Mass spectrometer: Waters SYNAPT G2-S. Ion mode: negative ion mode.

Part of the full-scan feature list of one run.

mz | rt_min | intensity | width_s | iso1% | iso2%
365.080 | 2.70 | 3.3e3 | 3 | 11 | -
333.151 | 2.70 | 2.5e3 | 5 | - | -
379.192 | 2.70 | 2.4e3 | 5 | - | -
609.173 | 2.70 | 1.7e3 | 4 | - | -
402.038 | 2.70 | 7.2e2 | 15 | - | -
369.111 | 2.70 | 6.0e2 | 12 | - | -
145.086 | 2.70 | 5.8e2 | 11 | - | -
275.111 | 2.70 | 5.4e2 | 6 | - | -
326.121 | 2.70 | 4.5e2 | 4 | - | -
350.124 | 2.70 | 3.4e2 | 7 | - | -
261.040 | 2.70 | 2.8e2 | 5 | - | -
274.985 | 2.70 | 2.5e2 | 15 | - | -
404.188 | 2.72 | 2.1e3 | 5 | - | -
477.170 | 2.72 | 1.8e3 | 5 | - | -
199.096 | 2.72 | 1.4e3 | 8 | - | -
231.122 | 2.72 | 1.1e3 | 6 | - | -
358.091 | 2.72 | 7.8e2 | 4 | - | -
403.098 | 2.72 | 7.8e2 | 6 | - | -
357.115 | 2.72 | 5.9e2 | 9 | - | -
459.145 | 2.72 | 4.4e2 | 4 | - | -
331.172 | 2.72 | 4.0e2 | 5 | - | -
213.111 | 2.72 | 3.3e2 | 10 | - | -
252.975 | 2.72 | 2.7e2 | 6 | - | -
306.135 | 2.73 | 4.0e3 | 5 | - | -
334.129 | 2.73 | 3.7e3 | 5 | - | -
359.130 | 2.73 | 3.5e3 | 8 | - | -
242.011 | 2.73 | 2.7e3 | 11 | 15 | -
385.109 | 2.73 | 2.2e3 | 5 | 17 | -
164.070 | 2.73 | 1.9e3 | 5 | - | -
162.022 | 2.73 | 1.7e3 | 5 | - | -
263.111 | 2.73 | 1.5e3 | 3 | - | -
261.132 | 2.73 | 1.2e3 | 9 | - | -
204.065 | 2.73 | 9.7e2 | 5 | - | -
257.137 | 2.73 | 6.9e2 | 5 | - | -
229.107 | 2.73 | 4.9e2 | 5 | - | -
661.098 | 2.73 | 2.4e2 | 10 | - | -
264.121 | 2.75 | 1.6e3 | 4 | - | -
256.117 | 2.75 | 1.2e3 | 10 | - | -
320.113 | 2.75 | 1.2e3 | 6 | - | -
162.055 | 2.75 | 1.1e3 | 10 | - | -
395.024 | 2.75 | 9.0e2 | 18 | - | -
282.131 | 2.75 | 8.5e2 | 6 | - | -
257.010 | 2.75 | 8.4e2 | 28 | - | -
215.127 | 2.75 | 8.2e2 | 10 | - | -
591.277 | 2.75 | 7.8e2 | 19 | - | -
259.025 | 2.75 | 5.1e2 | 15 | - | -
272.988 | 2.75 | 3.2e2 | 11 | - | -
307.137 | 2.78 | 3.5e3 | 5 | - | -
137.024 | 2.78 | 9.4e2 | 7 | - | -
441.170 | 2.78 | 9.4e2 | 7 | - | -
447.216 | 2.78 | 6.4e2 | 11 | - | -
231.997 | 2.78 | 6.4e2 | 10 | - | -
333.114 | 2.78 | 5.7e2 | 7 | - | -
124.048 | 2.78 | 3.9e2 | 38 | - | -
232.991 | 2.78 | 3.6e2 | 12 | - | -
464.084 | 2.78 | 3.5e2 | 8 | - | -
540.198 | 2.78 | 3.5e2 | 8 | - | -
455.089 | 2.80 | 2.7e3 | 5 | - | -
378.154 | 2.80 | 2.5e3 | 5 | 37 | -
429.170 | 2.80 | 1.4e3 | 5 | - | -
247.016 | 2.80 | 1.3e3 | 7 | - | -
289.072 | 2.80 | 4.5e2 | 8 | - | -
318.099 | 2.80 | 3.7e2 | 7 | - | -
593.062 | 2.80 | 3.7e2 | 12 | - | -
317.158 | 2.80 | 3.1e2 | 10 | - | -
535.174 | 2.81 | 4.7e3 | 3 | 25 | -
195.064 | 2.81 | 1.3e3 | 8 | - | -
225.075 | 2.81 | 1.0e3 | 3 | - | -
405.171 | 2.81 | 9.9e2 | 9 | - | -
136.040 | 2.81 | 8.6e2 | 3 | - | -
305.115 | 2.81 | 4.4e2 | 4 | - | -
301.034 | 2.81 | 2.6e2 | 12 | - | -
255.064 | 2.83 | 3.6e3 | 4 | 15 | -
488.150 | 2.83 | 3.5e3 | 4 | - | -
666.079 | 2.83 | 2.9e3 | 4 | - | -
348.143 | 2.83 | 2.3e3 | 6 | - | -
677.107 | 2.83 | 2.3e3 | 4 | - | -
243.122 | 2.83 | 2.1e3 | 6 | - | -
392.134 | 2.83 | 1.5e3 | 6 | - | -
126.092 | 2.83 | 1.3e3 | 3 | - | -
291.132 | 2.83 | 1.1e3 | 3 | - | -
202.107 | 2.83 | 1.0e3 | 8 | - | -
595.119 | 2.83 | 6.8e2 | 3 | - | -
281.137 | 2.83 | 3.9e2 | 11 | - | -
461.066 | 2.83 | 3.6e2 | 9 | - | -
293.013 | 2.85 | 3.9e3 | 11 | 9 | 13
121.065 | 2.85 | 1.7e3 | 8 | - | -
521.159 | 2.85 | 1.6e3 | 4 | - | -
339.031 | 2.85 | 9.8e2 | 4 | - | -
377.169 | 2.85 | 4.8e2 | 7 | - | -
445.204 | 2.85 | 3.6e2 | 7 | - | -
340.183 | 2.85 | 3.5e2 | 6 | - | -
123.045 | 2.87 | 4.3e3 | 28 | - | -
263.148 | 2.87 | 1.7e3 | 4 | - | -
373.147 | 2.87 | 1.3e3 | 4 | - | -
257.101 | 2.87 | 1.3e3 | 4 | - | -
462.961 | 2.87 | 6.8e2 | 9 | - | -
291.105 | 2.87 | 6.6e2 | 5 | - | -
762.158 | 2.87 | 6.6e2 | 4 | - | -
282.966 | 2.87 | 6.4e2 | 12 | - | -
358.193 | 2.87 | 6.2e2 | 6 | - | -
301.163 | 2.87 | 5.3e2 | 20 | - | -
458.017 | 2.87 | 4.4e2 | 6 | - | -
233.970 | 2.87 | 3.4e2 | 12 | - | -
266.992 | 2.88 | 3.1e3 | 13 | 13 | -
479.997 | 2.88 | 2.7e3 | 8 | 27 | 11
446.987 | 2.88 | 2.5e3 | 9 | 16 | -
614.181 | 2.88 | 1.4e3 | 5 | - | -
251.101 | 2.88 | 1.2e3 | 5 | - | -
495.967 | 2.88 | 9.9e2 | 5 | - | -
345.115 | 2.88 | 9.2e2 | 14 | - | -
513.007 | 2.88 | 6.8e2 | 5 | - | -
367.139 | 2.88 | 6.0e2 | 12 | - | -
419.189 | 2.88 | 5.5e2 | 8 | - | -
427.065 | 2.88 | 4.7e2 | 13 | - | -
273.166 | 2.88 | 4.6e2 | 6 | - | -
647.191 | 2.88 | 3.9e2 | 6 | - | -
333.189 | 2.88 | 3.3e2 | 15 | - | -
510.035 | 2.88 | 2.6e2 | 15 | - | -
223.059 | 2.90 | 4.9e3 | 3 | - | -
319.136 | 2.90 | 4.1e3 | 6 | 17 | -
547.136 | 2.90 | 2.7e3 | 4 | - | -
335.167 | 2.90 | 1.9e3 | 6 | - | -
132.045 | 2.90 | 1.7e3 | 13 | - | -
229.106 | 2.90 | 9.2e2 | 6 | - | -
209.080 | 2.90 | 7.6e2 | 6 | - | -
236.091 | 2.90 | 7.5e2 | 3 | - | -
443.186 | 2.90 | 5.4e2 | 14 | - | -
411.125 | 2.90 | 4.9e2 | 7 | - | -
262.109 | 2.90 | 3.6e2 | 9 | - | -
181.086 | 2.90 | 2.9e2 | 7 | - | -
255.133 | 2.90 | 2.8e2 | 6 | - | -
299.147 | 2.90 | 2.6e2 | 10 | - | -
849.267 | 2.92 | 1.8e3 | 4 | - | -
616.196 | 2.92 | 9.4e2 | 9 | - | -
696.032 | 2.92 | 9.0e2 | 5 | - | -
663.182 | 2.92 | 5.8e2 | 7 | - | -
691.086 | 2.93 | 4.2e3 | 5 | 41 | -
680.059 | 2.93 | 3.0e3 | 6 | 30 | -
201.111 | 2.93 | 2.4e3 | 5 | 11 | -
477.097 | 2.93 | 1.9e3 | 6 | - | -
193.049 | 2.93 | 1.8e3 | 6 | - | -
847.251 | 2.93 | 1.3e3 | 6 | - | -
713.067 | 2.93 | 1.2e3 | 5 | 32 | -
513.058 | 2.93 | 7.9e2 | 8 | - | -
272.990 | 2.93 | 3.5e2 | 15 | - | -
229.017 | 2.93 | 2.6e2 | 10 | - | -
921.158 | 2.96 | 3.8e3 | 5 | - | -
204.066 | 2.96 | 2.5e3 | 5 | - | -
103.055 | 2.96 | 2.3e3 | 4 | - | -
346.093 | 2.96 | 2.2e3 | 7 | 18 | -
688.086 | 2.96 | 2.2e3 | 4 | - | -
307.137 | 2.96 | 1.9e3 | 5 | - | -
119.049 | 2.96 | 1.5e3 | 6 | - | -
284.030 | 2.96 | 1.3e3 | 4 | - | -
633.113 | 2.96 | 1.2e3 | 6 | - | -
289.036 | 2.96 | 9.2e2 | 14 | - | -
307.173 | 2.96 | 5.5e2 | 13 | - | -
313.163 | 2.96 | 4.8e2 | 39 | - | -
428.040 | 2.96 | 4.6e2 | 34 | - | -
363.071 | 2.96 | 4.4e2 | 4 | - | -
344.113 | 2.96 | 4.0e2 | 5 | - | -
145.013 | 2.96 | 3.9e2 | 5 | - | -
315.178 | 2.96 | 3.2e2 | 12 | - | -
171.102 | 2.98 | 4.7e3 | 6 | - | -
467.053 | 2.98 | 3.1e3 | 6 | 33 | -
416.188 | 2.98 | 2.6e3 | 3 | - | -
364.176 | 2.98 | 1.7e3 | 7 | - | -
359.131 | 2.98 | 1.5e3 | 6 | - | -
153.092 | 2.98 | 1.1e3 | 5 | - | -
257.138 | 2.98 | 7.5e2 | 6 | - | -
424.156 | 2.98 | 6.2e2 | 5 | - | -
483.027 | 2.98 | 5.7e2 | 5 | - | -
449.198 | 2.98 | 5.6e2 | 6 | - | -
479.077 | 2.98 | 4.3e2 | 29 | - | -
279.015 | 2.98 | 3.2e2 | 10 | - | -
416.151 | 3.00 | 3.2e3 | 6 | 14 | -
427.192 | 3.00 | 2.0e3 | 5 | 26 | -
347.167 | 3.00 | 1.2e3 | 5 | - | -
196.060 | 3.00 | 1.0e3 | 4 | - | -
225.112 | 3.00 | 1.0e3 | 5 | - | -
256.117 | 3.00 | 9.7e2 | 4 | - | -
155.107 | 3.00 | 8.9e2 | 9 | - | -
285.037 | 3.00 | 7.6e2 | 4 | - | -
377.177 | 3.00 | 6.2e2 | 4 | - | -
301.055 | 3.00 | 4.2e2 | 21 | - | -
283.059 | 3.01 | 2.8e3 | 4 | - | -
413.140 | 3.01 | 2.0e3 | 4 | - | -
318.136 | 3.01 | 1.6e3 | 4 | - | -
239.089 | 3.01 | 1.3e3 | 7 | - | -
268.036 | 3.01 | 6.5e2 | 6 | - | -
301.083 | 3.01 | 4.8e2 | 10 | - | -
265.141 | 3.01 | 3.1e2 | 8 | - | -
257.100 | 3.01 | 3.0e2 | 7 | - | -
326.158 | 3.01 | 2.8e2 | 6 | - | -
120.045 | 3.03 | 2.9e3 | 4 | - | -
371.128 | 3.03 | 1.6e3 | 5 | - | -
682.077 | 3.03 | 1.6e3 | 6 | - | -
136.040 | 3.03 | 1.2e3 | 4 | - | -
187.097 | 3.03 | 1.0e3 | 3 | - | -
